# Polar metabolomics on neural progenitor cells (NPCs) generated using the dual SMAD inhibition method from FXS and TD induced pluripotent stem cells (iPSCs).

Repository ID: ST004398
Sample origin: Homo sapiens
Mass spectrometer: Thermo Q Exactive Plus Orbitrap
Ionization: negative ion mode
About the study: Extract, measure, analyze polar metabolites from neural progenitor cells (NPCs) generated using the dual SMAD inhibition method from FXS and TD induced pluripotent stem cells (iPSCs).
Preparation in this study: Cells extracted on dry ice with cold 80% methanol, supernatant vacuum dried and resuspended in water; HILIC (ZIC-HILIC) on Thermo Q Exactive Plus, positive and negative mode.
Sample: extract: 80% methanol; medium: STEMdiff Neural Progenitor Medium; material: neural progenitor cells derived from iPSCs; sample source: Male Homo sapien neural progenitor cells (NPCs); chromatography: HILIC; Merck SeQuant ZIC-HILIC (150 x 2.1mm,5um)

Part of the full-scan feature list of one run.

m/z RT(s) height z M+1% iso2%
662.990 586 1.3e5 - - -
182.057 586 1.1e5 - - -
158.054 586 1.1e5 - - -
153.066 586 1.1e5 - - -
434.864 586 2.0e5 - - -
308.099 586 2.0e5 1 21 -
565.013 586 1.3e5 - - -
80.964 587 5.9e5 - - -
387.010 587 2.8e5 - - -
325.184 587 2.7e5 - - -
88.003 587 1.5e5 - - -
126.055 587 1.2e5 - - -
394.847 587 1.4e5 - - -
122.975 588 3.0e5 - - -
474.813 588 1.7e5 - - -
454.839 588 1.6e5 - - -
188.093 588 1.3e5 - - -
240.992 588 1.3e5 - - -
377.013 588 1.2e5 - - -
311.981 590 3.1e5 - - -
96.976 590 2.8e5 - - -
102.018 590 2.1e5 - - -
129.037 590 2.0e5 - - -
203.067 590 1.6e5 - - -
453.076 590 1.1e5 1 21 -
319.044 590 5.0e5 1 11 -
535.037 591 3.0e5 1 17 -
407.027 591 2.0e5 1 15 -
304.992 591 1.7e5 - - -
426.914 592 2.2e5 - - -
560.141 592 2.2e5 1 24 -
425.039 593 3.4e5 - - -
209.018 593 1.8e5 - - -
144.056 594 5.3e5 - - -
723.912 594 4.0e5 1 33 -
117.020 594 2.7e5 - - -
185.046 594 2.3e5 - - -
199.062 594 2.2e5 - - -
118.003 594 1.9e5 - - -
158.035 594 1.8e5 - - -
603.966 594 1.7e5 - - -
196.012 594 1.6e5 - - -
170.046 594 1.6e5 - - -
213.078 594 1.5e5 - - -
227.068 594 1.2e5 - - -
115.029 594 1.2e5 - - -
164.065 594 1.2e5 - - -
192.066 596 2.6e5 - - -
516.973 596 1.6e5 2 46 -
351.038 596 1.5e5 1 15 -
189.041 596 1.4e5 - - -
147.055 596 1.2e5 - - -
392.904 596 1.1e5 1 18 -
213.185 596 1.1e5 - - -
545.969 596 6.5e5 - - -
625.936 596 6.1e5 1 28 17
328.937 597 5.9e5 - - -
264.474 597 2.7e5 - - -
415.037 597 2.0e5 - - -
438.982 597 1.1e5 - - -
282.020 597 7.9e5 2 21 -
619.003 597 1.1e5 - - -
135.023 598 3.1e5 - - -
390.955 598 2.7e5 - - -
96.965 598 1.7e5 - - -
546.971 598 1.3e5 - - -
685.007 600 1.9e5 1 14 -
473.170 600 1.2e5 1 29 -
625.946 600 3.6e5 - - -
346.948 601 3.6e5 - - -
272.000 601 2.8e5 - - -
289.116 603 9.7e5 1 14 2
189.051 603 5.9e5 - - -
134.046 603 5.2e5 - - -
387.093 603 2.2e5 - - -
308.978 603 3.3e5 - - -
137.034 604 5.3e5 - - -
149.035 604 2.0e5 - - -
148.062 604 1.8e5 - - -
170.046 604 1.7e5 - - -
135.038 604 1.4e5 - - -
215.093 604 1.3e5 - - -
96.044 604 1.3e5 - - -
362.051 604 1.9e5 1 9 -
336.887 606 2.0e5 - - -
228.996 606 1.3e5 - - -
216.916 606 1.1e5 - - -
536.069 606 4.4e5 1 18 -
314.880 606 2.4e5 - - -
170.996 607 2.2e5 - - -
434.864 607 1.8e5 - - -
426.012 607 1.3e5 - - -
175.035 609 1.1e6 - - -
132.029 609 9.2e5 - - -
90.008 609 7.9e5 - - -
173.082 609 5.9e5 - - -
228.089 609 4.4e5 - - -
210.078 609 4.1e5 - - -
225.089 609 3.9e5 1 13 -
241.012 609 3.7e5 1 6 -
117.020 609 3.6e5 - - -
115.014 609 3.2e5 - - -
349.054 609 2.6e5 1 11 -
242.105 609 2.2e5 - - -
203.057 609 2.2e5 - - -
190.061 609 2.2e5 - - -
89.013 609 2.1e5 - - -
213.078 609 2.0e5 - - -
189.041 609 1.9e5 - - -
94.040 609 1.9e5 - - -
188.093 609 1.8e5 - - -
338.989 609 1.8e5 - - -
207.088 609 1.7e5 - - -
155.035 609 1.7e5 - - -
267.100 609 1.6e5 - - -
219.088 609 1.6e5 - - -
253.084 609 1.6e5 - - -
454.839 609 1.6e5 - - -
220.084 609 1.5e5 - - -
95.060 609 1.5e5 - - -
115.029 609 1.4e5 - - -
164.057 609 1.4e5 - - -
129.029 609 1.4e5 - - -
467.045 609 1.3e5 - - -
137.054 609 1.2e5 - - -
137.071 609 1.1e5 - - -
357.000 609 7.2e5 1 7 -
137.035 610 6.0e5 - - -
133.059 610 3.3e5 - - -
199.062 610 2.2e5 - - -
172.051 610 1.8e5 - - -
182.046 610 1.5e5 - - -
158.054 610 1.2e5 - - -
378.981 610 2.0e5 - - -
476.959 610 1.7e5 - - -
96.008 611 6.1e5 - - -
211.073 611 2.9e5 - - -
545.103 611 2.0e5 1 17 -
185.046 611 1.9e5 - - -
143.035 611 1.9e5 - - -
84.027 611 1.6e5 - - -
176.065 611 1.4e5 - - -
108.032 611 1.4e5 - - -
122.071 611 1.4e5 - - -
201.089 611 1.3e5 - - -
101.034 611 1.2e5 - - -
113.023 613 1.5e5 - - -
563.114 613 1.0e6 1 18 6
80.964 614 4.6e5 - - -
425.081 614 4.2e5 1 14 6
192.066 614 2.1e5 - - -
154.086 614 1.2e5 - - -
393.008 616 6.0e5 - - -
462.030 616 1.5e5 - - -
660.953 616 1.3e5 - - -
241.084 616 2.4e5 - - -
226.035 616 2.1e5 - - -
459.066 616 2.0e5 - - -
370.979 616 1.7e5 - - -
487.024 616 1.2e5 - - -
473.082 616 1.2e5 - - -
146.045 617 8.5e5 - - -
200.056 617 3.9e5 - - -
511.105 617 3.3e5 1 28 -
155.045 617 2.5e5 - - -
569.239 617 2.0e5 1 34 -
244.046 617 1.7e5 - - -
129.042 617 1.5e5 - - -
75.771 617 1.5e5 - - -
156.066 617 1.4e5 - - -
325.054 617 1.2e5 - - -
130.533 617 1.1e5 - - -
629.158 617 4.6e5 1 28 -
629.276 617 2.8e5 - - -
615.260 617 1.8e5 - - -
399.997 617 1.4e5 - - -
423.043 618 1.1e6 1 13 -
325.065 618 9.7e5 1 12 -
461.027 618 8.9e5 - - -
521.022 618 4.3e5 - - -
727.135 618 1.4e5 - - -
121.518 618 1.4e5 - - -
282.963 618 1.1e5 - - -
540.994 619 1.8e5 1 30 -
511.059 619 1.4e5 - - -
425.006 619 1.3e5 - - -
271.095 619 1.2e5 - - -
102.055 620 2.4e5 - - -
445.025 620 1.5e5 - - -
402.011 620 1.5e5 - - -
118.997 621 2.1e5 - - -
543.003 621 1.6e5 - - -
187.081 621 1.2e5 - - -
306.908 621 1.1e5 - - -
402.080 622 1.4e5 1 13 -
149.008 624 1.5e5 - - -
215.093 624 1.4e5 - - -
192.077 624 1.2e5 - - -
103.998 626 1.1e5 - - -
271.057 626 2.5e5 1 11 -
289.068 627 7.2e5 1 15 -
434.865 627 1.8e5 - - -
292.924 627 1.7e5 - - -
216.915 627 1.5e5 - - -
454.839 627 1.5e5 - - -
304.982 627 1.4e5 - - -
211.996 627 1.1e5 - - -
117.054 627 1.1e5 - - -
252.924 628 2.7e5 - - -
412.883 628 2.3e5 - - -
117.020 628 2.0e5 - - -
491.050 628 1.4e5 1 15 -
88.003 628 1.3e5 - - -
393.073 629 3.8e5 - - -
80.964 630 4.8e5 - - -
94.003 630 4.1e5 - - -
314.881 630 2.7e5 - - -
182.056 630 1.7e5 - - -
76.987 630 1.5e5 - - -
131.045 630 1.4e5 - - -
109.003 630 1.4e5 - - -
224.094 630 1.3e5 - - -
148.062 630 1.3e5 - - -
314.894 630 1.3e5 - - -
207.088 630 1.2e5 - - -
201.089 630 1.2e5 - - -
118.003 630 1.1e5 - - -
215.057 630 1.1e5 - - -
238.910 630 1.4e5 - - -
338.067 631 3.6e5 1 11 -
150.970 631 2.9e5 - - -
198.917 631 2.7e5 - - -
136.961 631 1.9e5 - - -
118.950 633 2.4e5 - - -
535.085 633 2.3e5 2 41 -
356.862 633 1.8e5 - - -
336.888 634 2.9e5 - - -
158.943 634 1.9e5 - - -
234.914 634 1.7e5 - - -
220.900 634 1.5e5 - - -
288.084 634 1.3e5 - - -
196.928 634 1.2e5 - - -
312.891 634 1.2e5 - - -
194.936 636 2.1e5 - - -
174.937 636 1.8e5 - - -
176.941 636 1.4e5 - - -
98.955 636 1.3e5 - - -
189.041 636 1.2e5 - - -
237.027 636 1.1e5 - - -
390.982 637 3.9e5 1 15 -
209.030 639 1.0e6 1 7 -
313.004 639 9.2e5 1 7 2
228.921 639 1.8e5 - - -
264.943 639 1.8e5 - - -
374.997 639 1.3e5 - - -
324.919 639 1.1e5 - - -
312.008 639 2.1e5 - - -
471.066 640 3.7e5 - - -
334.958 640 2.3e5 - - -
148.964 641 1.1e5 - - -
244.952 642 4.6e5 - - -
322.930 642 1.8e5 - - -
210.972 643 5.4e5 - - -
288.950 643 4.3e5 - - -
226.942 643 1.6e5 - - -
209.975 643 1.5e5 - - -
329.028 643 1.2e5 - - -
753.083 643 1.1e5 - - -
588.076 643 2.4e5 1 22 -
655.111 643 1.7e5 1 26 -
270.939 643 1.3e5 - - -
239.105 644 2.1e5 - - -
115.029 644 2.0e5 - - -
230.068 644 1.9e5 - - -
132.039 644 1.9e5 - - -
182.046 644 1.8e5 - - -
187.073 644 1.7e5 - - -
251.105 644 1.6e5 - - -
137.054 644 1.4e5 - - -
227.105 644 1.4e5 - - -
269.116 644 1.4e5 - - -
123.066 644 1.3e5 - - -
135.038 644 1.2e5 - - -
215.068 644 1.2e5 - - -
611.185 645 2.1e5 - - -
246.062 646 6.1e5 1 11 -
182.963 646 1.6e5 - - -
272.089 646 1.4e5 - - -
306.067 646 5.5e5 2 21 -
667.065 647 9.1e5 1 30 47
275.089 647 3.1e5 1 17 -
354.061 647 2.8e5 1 10 -
610.114 647 2.7e5 - - -
304.061 647 2.4e5 - - -
228.051 647 2.3e5 - - -
185.111 647 1.5e5 - - -
129.029 647 1.3e5 - - -
137.071 647 1.2e5 - - -
112.003 647 1.2e5 - - -
333.029 647 2.3e5 - - -
731.103 649 2.8e5 - - -
649.101 649 1.5e5 1 46 -
132.029 649 1.4e5 - - -
185.154 650 1.4e5 - - -
275.018 650 3.5e5 - - -
709.117 651 8.1e5 1 26 14
204.998 651 1.6e5 - - -
134.046 653 2.8e5 - - -
558.039 653 1.2e5 2 52 -
401.051 653 5.5e5 1 13 -
345.025 653 5.3e5 1 9 -
252.915 653 2.7e5 - - -
348.903 653 1.7e5 - - -
404.044 653 1.5e5 1 11 -
98.955 654 9.0e5 - - -
194.936 654 8.3e5 - - -
216.909 654 4.8e5 - - -
138.970 654 1.9e5 - - -
282.953 654 1.3e5 - - -
270.926 654 1.1e5 - - -
254.904 655 2.2e5 - - -
251.962 656 5.3e5 - - -
216.919 656 3.4e5 - - -
118.941 656 3.2e5 - - -
196.923 656 2.3e5 - - -
97.958 656 1.6e5 - - -
96.955 656 1.5e5 - - -
602.909 656 2.0e5 - - -
504.930 657 8.1e5 1 25 15
288.987 657 1.9e5 - - -
136.014 657 1.6e5 - - -
168.077 657 1.4e5 - - -
402.995 658 2.7e5 - - -
94.003 659 6.8e5 - - -
96.055 659 3.8e5 - - -
141.066 659 1.6e5 - - -
96.044 659 1.3e5 - - -
139.014 659 1.2e5 - - -
624.891 659 1.1e5 - - -
450.949 659 2.1e5 - - -
442.018 659 1.9e5 1 12 -
87.007 660 8.7e5 - - -
293.997 660 4.3e5 - - -
371.975 660 3.1e5 - - -
141.029 660 2.4e5 - - -
217.016 660 2.2e5 - - -
162.066 662 1.1e6 - - -
111.019 662 1.0e6 - - -
189.078 662 1.0e6 - - -
149.046 662 9.9e5 - - -
161.046 662 8.8e5 - - -
138.066 662 8.4e5 - - -
187.062 662 8.1e5 - - -
137.035 662 7.9e5 - - -
160.051 662 7.8e5 - - -
173.046 662 7.6e5 - - -
202.073 662 7.5e5 - - -
198.078 662 7.3e5 - - -
144.056 662 7.1e5 - - -
119.024 662 6.9e5 - - -
172.062 662 6.9e5 - - -
146.071 662 6.7e5 - - -
152.045 662 6.7e5 - - -
166.061 662 6.6e5 - - -
123.019 662 6.3e5 - - -
150.030 662 6.3e5 - - -
164.046 662 6.3e5 - - -
114.018 662 6.0e5 - - -
216.089 662 6.0e5 - - -
134.071 662 5.9e5 - - -
116.024 662 5.7e5 - - -
190.073 662 5.7e5 - - -
214.073 662 5.7e5 - - -
139.050 662 5.6e5 - - -
138.030 662 5.6e5 - - -
117.020 662 5.4e5 - - -
108.055 662 5.3e5 - - -
120.019 662 5.1e5 - - -
184.062 662 5.1e5 - - -
201.078 662 5.1e5 - - -
160.062 662 4.9e5 - - -
135.055 662 4.9e5 - - -
205.072 662 4.8e5 - - -
140.045 662 4.8e5 - - -
94.028 662 4.8e5 - - -
178.061 662 4.7e5 - - -
188.057 662 4.7e5 - - -
174.066 662 4.5e5 - - -
98.035 662 4.4e5 - - -
115.014 662 4.3e5 - - -
127.050 662 4.1e5 - - -
135.030 662 4.0e5 - - -
193.072 662 3.9e5 - - -
147.030 662 3.8e5 - - -
137.046 662 3.7e5 - - -
213.089 662 3.7e5 - - -
176.046 662 3.7e5 - - -
110.023 662 3.5e5 - - -
76.003 662 3.5e5 - - -
161.082 662 3.5e5 - - -
